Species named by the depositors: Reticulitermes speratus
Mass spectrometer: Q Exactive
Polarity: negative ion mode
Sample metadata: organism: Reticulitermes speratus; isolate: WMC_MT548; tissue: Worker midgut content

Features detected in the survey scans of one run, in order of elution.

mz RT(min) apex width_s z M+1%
250.9074 3.84 2.2e4 34 - -
334.8791 3.84 2.0e4 40 - -
509.7957 3.84 1.6e4 35 - -
486.8321 3.84 1.4e4 21 - -
234.9123 3.87 2.6e4 10 - -
492.8037 3.87 1.6e4 27 - -
410.8116 3.91 1.3e4 12 - -
572.7893 3.93 1.7e4 20 - -
491.8228 3.93 1.3e4 23 - -
375.8772 3.99 1.9e4 70 - -
628.0548 4.01 1.6e4 20 - -
389.9075 4.01 1.6e4 30 - -
500.7830 4.05 2.3e4 32 - -
381.8582 4.05 2.3e4 64 - -
300.9617 4.05 1.8e4 113 - -
439.8134 4.05 1.7e4 28 - -
225.9594 4.05 1.3e4 17 - -
432.8195 4.07 1.5e4 26 - -
476.8305 4.07 1.5e4 19 - -
383.8800 4.07 1.4e4 34 - -
422.0445 4.07 1.4e4 19 - -
358.8191 4.10 1.4e4 18 - -
260.9160 4.12 3.2e4 101 - -
220.9855 4.12 2.5e4 116 - -
330.8987 4.12 1.9e4 121 - -
416.8774 4.15 2.2e4 46 - -
437.8466 4.15 1.9e4 72 - -
703.2605 4.15 1.6e4 13 - -
392.8920 4.15 1.3e4 47 - -
475.8075 4.18 1.7e4 43 - -
408.8938 4.18 1.6e4 15 - -
469.1370 4.18 1.5e4 51 - -
337.9520 4.18 1.4e4 91 - -
323.0281 4.21 3.2e4 129 - -
425.8626 4.21 2.3e4 66 - -
412.8647 4.21 1.6e4 26 - -
368.9150 4.21 1.3e4 17 - -
296.9973 4.24 1.9e4 16 - -
232.8970 4.24 1.9e4 58 - -
252.9160 4.24 1.4e4 50 - -
298.9137 4.27 2.1e4 33 - -
297.8267 4.27 1.6e4 66 - -
426.9075 4.30 2.1e4 36 - -
525.8060 4.30 1.6e4 24 - -
284.9498 4.30 1.6e4 18 - -
379.8385 4.30 1.3e4 43 - -
323.9100 4.34 2.1e4 399 - -
384.8851 4.34 1.8e4 97 - -
534.8030 4.34 1.7e4 28 - -
338.8741 4.34 1.5e4 21 - -
358.8194 4.37 1.6e4 31 - -
344.8763 4.37 1.4e4 16 - -
298.9640 4.37 1.4e4 74 - -
256.9366 4.37 1.3e4 45 - -
495.8435 4.40 1.5e4 18 - -
412.8519 4.42 1.7e4 74 - -
260.9829 4.42 1.6e4 103 - -
325.8533 4.42 1.3e4 18 - -
289.9361 4.45 2.1e4 25 - -
296.9475 4.45 2.1e4 20 - -
421.8411 4.45 2.0e4 58 - -
468.8328 4.45 1.7e4 12 - -
530.8657 4.45 1.7e4 14 - -
339.8379 4.45 1.5e4 16 - -
248.9600 4.48 3.1e4 121 - -
474.8333 4.48 2.2e4 94 - -
521.2126 4.48 2.0e4 215 - -
431.1830 4.51 3.9e4 7 - -
449.8450 4.51 2.6e4 120 - -
297.1526 4.51 1.8e4 84 - -
291.9109 4.51 1.6e4 7 - -
494.8199 4.57 2.0e4 40 - -
486.7870 4.57 1.7e4 73 - -
344.9784 4.57 1.3e4 13 - -
348.9545 4.57 1.3e4 53 - -
478.8481 4.59 2.1e4 48 - -
511.8173 4.59 2.1e4 22 - -
396.8374 4.59 2.0e4 17 - -
444.8874 4.59 1.6e4 61 - -
493.8192 4.59 1.6e4 73 - -
317.8473 4.59 1.5e4 24 - -
271.9703 4.62 2.3e4 19 - -
265.8507 4.62 1.4e4 53 - -
618.7856 4.62 1.3e4 12 - -
330.8851 4.65 1.6e4 87 - -
340.8587 4.68 2.0e4 22 - -
274.9602 4.68 1.6e4 25 - -
476.8473 4.68 1.5e4 46 - -
406.9407 4.68 1.4e4 21 - -
328.9033 4.71 4.3e4 110 - -
307.9367 4.71 1.9e4 39 - -
291.9108 4.71 1.6e4 24 - -
333.8949 4.71 1.4e4 26 - -
469.7797 4.74 2.2e4 75 - -
424.8317 4.74 1.5e4 31 - -
284.9499 4.74 1.5e4 95 - -
509.7954 4.76 2.0e4 45 - -
321.9204 4.76 1.6e4 46 - -
434.8948 4.76 1.3e4 15 - -
342.8540 4.80 2.4e4 19 - -
317.8797 4.80 1.9e4 157 - -
348.8904 4.80 1.6e4 127 - -
300.9119 4.80 1.6e4 15 - -
418.8448 4.80 1.5e4 37 - -
332.9405 4.80 1.3e4 29 - -
408.8935 4.80 1.3e4 21 - -
393.8924 4.82 1.8e4 72 - -
453.7860 4.82 1.6e4 26 - -
328.8846 4.85 3.1e4 33 - -
295.9148 4.85 1.5e4 90 - -
420.8911 4.85 1.4e4 10 - -
299.8818 4.85 1.4e4 64 - -
267.9554 4.85 1.3e4 24 - -
607.0762 4.85 1.3e4 10 - -
346.0552 4.89 4.0e4 112 - -
573.7884 4.89 1.9e4 27 - -
330.8989 4.89 1.8e4 22 - -
292.9672 4.89 1.6e4 55 - -
280.9163 4.89 1.5e4 30 - -
488.8773 4.89 1.4e4 10 - -
264.9530 4.89 1.3e4 34 - -
380.8645 4.94 2.0e4 33 - -
462.8789 4.94 1.9e4 99 - -
459.8034 4.94 1.8e4 38 - -
362.8641 4.94 1.5e4 39 - -
273.8812 4.94 1.4e4 25 - -
293.1792 5.00 3.9e4 10 - -
376.9223 5.00 3.5e4 95 - -
414.9113 5.00 2.5e4 22 - -
338.8741 5.00 1.4e4 29 - -
517.8317 5.03 2.0e4 94 - -
391.0311 5.03 1.5e4 59 - -
348.8692 5.03 1.5e4 36 - -
342.8963 5.05 2.6e4 74 - -
226.9269 5.05 1.6e4 126 - -
294.9542 5.08 1.5e4 131 - -
444.9100 5.08 1.5e4 48 - -
345.8926 5.08 1.4e4 48 - -
325.8534 5.11 1.3e4 17 - -
485.8385 5.14 2.1e4 48 - -
534.8033 5.14 2.0e4 22 - -
494.8200 5.14 1.8e4 50 - -
334.8636 5.14 1.5e4 41 - -
520.7760 5.14 1.5e4 15 - -
363.9033 5.14 1.3e4 15 - -
300.0485 5.16 2.0e4 14 - -
416.8775 5.16 1.4e4 51 - -
466.8160 5.19 2.6e4 19 - -
524.8473 5.19 2.0e4 15 - -
296.9129 5.19 1.9e4 82 - -
304.9385 5.19 1.8e4 71 - -
486.7869 5.19 1.8e4 38 - -
488.8071 5.19 1.4e4 15 - -
458.8607 5.22 2.2e4 240 - -
359.9733 5.22 1.8e4 34 - -
408.8932 5.22 1.5e4 15 - -
342.8241 5.22 1.4e4 27 - -
468.8159 5.25 2.1e4 12 - -
351.8672 5.25 1.8e4 32 - -
379.8767 5.25 1.6e4 29 - -
358.8191 5.25 1.6e4 46 - -
374.8458 5.25 1.5e4 14 - -
381.8586 5.25 1.5e4 41 - -
259.0221 5.28 1.8e4 35 - -
306.9447 5.31 1.9e4 55 - -
703.2613 5.31 1.9e4 31 - -
398.8376 5.31 1.5e4 40 - -
407.8439 5.31 1.4e4 53 - -
278.9868 5.31 1.3e4 9 - -
492.8040 5.34 1.9e4 90 - -
342.1171 5.34 1.7e4 136 - -
238.9963 5.34 1.6e4 46 - -
351.9041 5.34 1.5e4 20 - -
437.8465 5.34 1.5e4 27 - -
241.9459 5.34 1.3e4 17 - -
230.9555 5.36 3.1e4 27 - -
457.8789 5.36 1.5e4 24 - -
450.8445 5.39 1.9e4 45 - -
410.8118 5.39 1.8e4 56 - -
256.9366 5.39 1.4e4 20 - -
313.2383 5.39 1.3e4 39 - -
342.8769 5.42 1.6e4 43 - -
350.9230 5.42 1.3e4 29 - -
426.8328 5.42 1.3e4 26 - -
307.8901 5.44 1.8e4 39 - -
380.8649 5.44 1.7e4 52 - -
383.8797 5.44 1.6e4 19 - -
317.9651 5.44 1.6e4 51 - -
377.9081 5.44 1.3e4 41 - -
660.7084 5.48 1.8e4 15 - -
292.9578 5.48 1.6e4 20 - -
495.8435 5.48 1.4e4 22 - -
330.8851 5.48 1.4e4 12 - -
457.8342 5.50 1.7e4 35 - -
540.8208 5.50 1.6e4 12 - -
465.8190 5.50 1.5e4 16 - -
300.0485 5.50 1.4e4 30 - -
279.8569 5.50 1.4e4 18 - -
270.9004 5.50 1.3e4 12 - -
326.9082 5.53 2.1e4 28 - -
